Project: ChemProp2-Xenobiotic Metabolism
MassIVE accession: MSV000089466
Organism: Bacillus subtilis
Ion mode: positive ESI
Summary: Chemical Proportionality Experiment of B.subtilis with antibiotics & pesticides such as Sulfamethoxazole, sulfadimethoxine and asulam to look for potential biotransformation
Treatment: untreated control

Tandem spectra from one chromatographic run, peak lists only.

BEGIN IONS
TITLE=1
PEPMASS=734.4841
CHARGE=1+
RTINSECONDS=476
74.0971 999
146.0584 33
147.1856 119
183.1626 483
185.1597 459
252.0643 40
294.2249 43
303.3203 54
369.2201 41
452.3274 36
606.7018 33
616.5092 40
720.2932 39
END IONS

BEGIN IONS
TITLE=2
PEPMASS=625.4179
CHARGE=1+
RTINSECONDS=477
74.0971 999
147.1855 66
183.1623 255
185.1596 357
291.8901 44
350.9096 40
END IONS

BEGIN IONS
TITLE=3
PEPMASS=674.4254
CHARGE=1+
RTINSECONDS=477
74.0970 999
147.1858 140
183.1622 799
185.1592 175
192.8622 70
217.8936 73
END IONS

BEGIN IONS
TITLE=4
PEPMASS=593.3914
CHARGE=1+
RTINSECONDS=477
74.0971 999
75.9958 35
147.1854 103
154.1100 34
183.1624 650
185.1590 111
220.2461 100
303.3296 40
429.4207 37
END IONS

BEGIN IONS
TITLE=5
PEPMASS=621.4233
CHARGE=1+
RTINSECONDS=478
74.0971 999
147.1859 101
183.1625 567
185.1593 143
END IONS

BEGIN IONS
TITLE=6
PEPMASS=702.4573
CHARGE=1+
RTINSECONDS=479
54.0550 39
74.0971 999
147.1854 151
149.0245 48
183.1624 942
185.1598 188
224.8878 60
258.8640 37
283.8622 38
292.2273 55
END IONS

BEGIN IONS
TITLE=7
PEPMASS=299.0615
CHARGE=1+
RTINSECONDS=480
227.8861 41
243.2557 41
267.0002 51
281.0508 55
283.0306 194
299.0618 999
END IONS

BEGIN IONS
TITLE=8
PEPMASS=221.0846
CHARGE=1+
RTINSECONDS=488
73.0475 551
91.0579 999
111.0808 57
121.0652 38
193.1591 43
221.0856 118
END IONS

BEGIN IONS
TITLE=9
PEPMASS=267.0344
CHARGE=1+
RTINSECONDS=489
73.0476 641
91.0579 999
120.8807 143
147.0880 164
160.8511 146
227.0229 178
229.0020 289
252.9830 282
267.0328 228
END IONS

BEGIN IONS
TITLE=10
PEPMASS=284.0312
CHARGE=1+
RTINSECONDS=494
73.0474 288
91.0579 276
93.0547 119
130.0647 228
179.0164 108
221.8455 233
267.9979 164
269.9791 999
270.0016 339
END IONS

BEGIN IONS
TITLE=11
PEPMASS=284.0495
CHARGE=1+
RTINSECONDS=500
73.0474 230
82.0732 115
91.0581 288
93.0544 110
130.0646 106
267.9967 115
269.9786 999
270.0013 336
284.0495 231
END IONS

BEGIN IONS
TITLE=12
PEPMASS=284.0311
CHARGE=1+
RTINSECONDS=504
73.0476 215
74.0464 106
91.0577 337
130.0654 181
267.9980 208
268.9964 183
269.9779 999
270.0006 510
END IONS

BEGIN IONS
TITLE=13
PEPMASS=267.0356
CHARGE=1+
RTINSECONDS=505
67.0442 102
73.0475 625
91.0580 999
229.0016 256
252.9847 262
265.0211 116
END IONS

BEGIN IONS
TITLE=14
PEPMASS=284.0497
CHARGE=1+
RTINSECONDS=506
73.0474 169
79.0331 126
91.0580 309
92.0574 162
130.0649 141
267.9969 169
269.9784 999
270.0039 295
284.0494 215
END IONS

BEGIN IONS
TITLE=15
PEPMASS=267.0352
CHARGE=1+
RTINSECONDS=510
73.0475 660
91.0579 999
229.0019 249
252.9838 166
265.0185 141
END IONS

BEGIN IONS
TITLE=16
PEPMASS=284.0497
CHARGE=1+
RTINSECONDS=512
73.0473 159
75.0442 132
91.0576 426
268.9777 125
269.9782 999
284.0491 170
END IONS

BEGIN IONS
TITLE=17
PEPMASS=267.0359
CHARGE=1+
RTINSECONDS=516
73.0474 750
91.0580 999
107.0533 150
160.1718 141
229.0018 262
252.9846 248
267.0327 293
END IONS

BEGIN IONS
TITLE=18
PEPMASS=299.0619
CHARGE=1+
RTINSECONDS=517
73.0474 102
91.0581 109
122.0733 62
172.0330 56
225.0168 71
237.0885 61
240.1821 56
268.9974 142
283.0307 164
285.0295 455
299.0615 999
END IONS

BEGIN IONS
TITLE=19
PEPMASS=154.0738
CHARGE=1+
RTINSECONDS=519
51.9407 131
57.0455 808
57.0706 235
59.9140 32
66.9669 34
67.9354 47
68.9431 224
70.0658 347
72.0813 39
72.9379 64
81.0450 45
83.9301 56
85.9458 53
97.0650 37
98.0718 999
102.9489 36
116.9659 36
126.0772 40
130.9815 126
131.9734 50
149.9617 62
154.0742 294
END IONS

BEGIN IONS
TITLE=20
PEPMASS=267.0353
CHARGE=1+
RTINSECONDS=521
73.0474 596
91.0579 999
141.1491 160
164.8763 163
229.0013 499
252.9829 426
END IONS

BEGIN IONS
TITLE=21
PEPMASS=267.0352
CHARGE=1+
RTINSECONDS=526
73.0474 590
74.9645 98
91.0579 999
229.0027 246
252.9828 119
END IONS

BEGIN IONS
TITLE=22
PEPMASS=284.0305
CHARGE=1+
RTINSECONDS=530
70.9397 87
73.0472 128
91.0575 177
92.0569 145
114.9544 92
126.0698 85
130.0658 174
267.9966 179
269.9732 999
END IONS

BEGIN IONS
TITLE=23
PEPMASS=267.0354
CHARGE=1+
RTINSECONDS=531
73.0473 696
87.0655 145
91.0579 999
167.1857 157
229.0026 262
239.1188 157
239.7811 147
242.1596 150
248.9928 150
252.9830 151
267.0322 234
END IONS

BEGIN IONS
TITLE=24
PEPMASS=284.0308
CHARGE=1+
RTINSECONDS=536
59.9398 85
73.0473 234
91.0576 250
130.0648 197
267.9990 253
269.9724 999
270.0008 354
END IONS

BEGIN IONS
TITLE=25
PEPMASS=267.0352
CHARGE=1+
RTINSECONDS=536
60.9978 96
73.0473 715
91.0580 999
160.0524 91
221.8601 121
221.8821 218
229.0002 193
252.9829 258
265.0199 206
END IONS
